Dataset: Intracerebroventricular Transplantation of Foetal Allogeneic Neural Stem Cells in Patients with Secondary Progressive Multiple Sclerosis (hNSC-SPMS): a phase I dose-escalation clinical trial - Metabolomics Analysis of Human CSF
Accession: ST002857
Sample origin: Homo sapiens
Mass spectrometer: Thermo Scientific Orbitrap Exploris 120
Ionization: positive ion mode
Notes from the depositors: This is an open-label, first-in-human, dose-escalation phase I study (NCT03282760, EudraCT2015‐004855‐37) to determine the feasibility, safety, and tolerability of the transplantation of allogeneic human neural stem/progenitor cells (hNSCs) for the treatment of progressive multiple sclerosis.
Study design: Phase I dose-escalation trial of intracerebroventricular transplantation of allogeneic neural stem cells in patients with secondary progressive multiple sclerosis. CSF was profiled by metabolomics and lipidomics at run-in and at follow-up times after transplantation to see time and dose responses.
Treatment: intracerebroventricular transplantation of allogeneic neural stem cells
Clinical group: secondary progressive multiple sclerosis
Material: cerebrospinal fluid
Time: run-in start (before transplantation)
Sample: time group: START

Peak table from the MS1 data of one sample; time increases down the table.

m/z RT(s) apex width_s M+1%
69.9937 2 5.9e4 7 -
115.0173 2 5.5e4 14 -
101.0116 3 1.6e5 3 -
181.9955 3 8.3e4 2 -
163.9838 3 7.0e4 6 -
85.0285 3 6.1e4 3 -
155.9855 3 5.1e4 6 -
79.4979 3 4.9e4 3 -
72.9371 3 4.8e4 4 -
167.9985 3 3.1e5 7 -
161.9696 3 2.4e5 2 -
102.1279 3 9.2e4 16 -
78.5002 3 9.0e4 3 -
277.8601 3 5.4e4 10 -
132.9777 3 4.8e4 5 -
110.5127 3 4.5e4 4 -
126.9721 3 4.3e5 8 -
115.9642 3 4.1e5 24 -
87.5058 3 1.2e5 3 -
101.0198 3 8.8e4 2 -
286.8920 3 7.7e4 4 -
128.0194 3 5.3e4 6 -
173.1173 3 4.8e4 3 -
103.5091 3 4.6e4 2 -
305.8995 3 3.6e5 5 -
328.9155 3 2.6e5 4 -
119.0295 3 2.3e5 6 -
285.8936 3 1.7e5 5 -
155.9936 3 1.5e5 8 -
116.5243 3 1.3e5 6 -
264.8729 3 1.2e5 6 -
306.8947 3 8.1e4 6 -
246.8624 3 8.0e4 5 -
145.9855 3 6.5e4 11 -
251.2006 3 6.3e4 32 -
354.9320 3 5.3e4 4 -
300.9205 3 5.2e4 4 -
83.0388 3 4.8e4 2 -
168.9987 3 4.6e4 4 -
226.9545 3 4.5e4 2 -
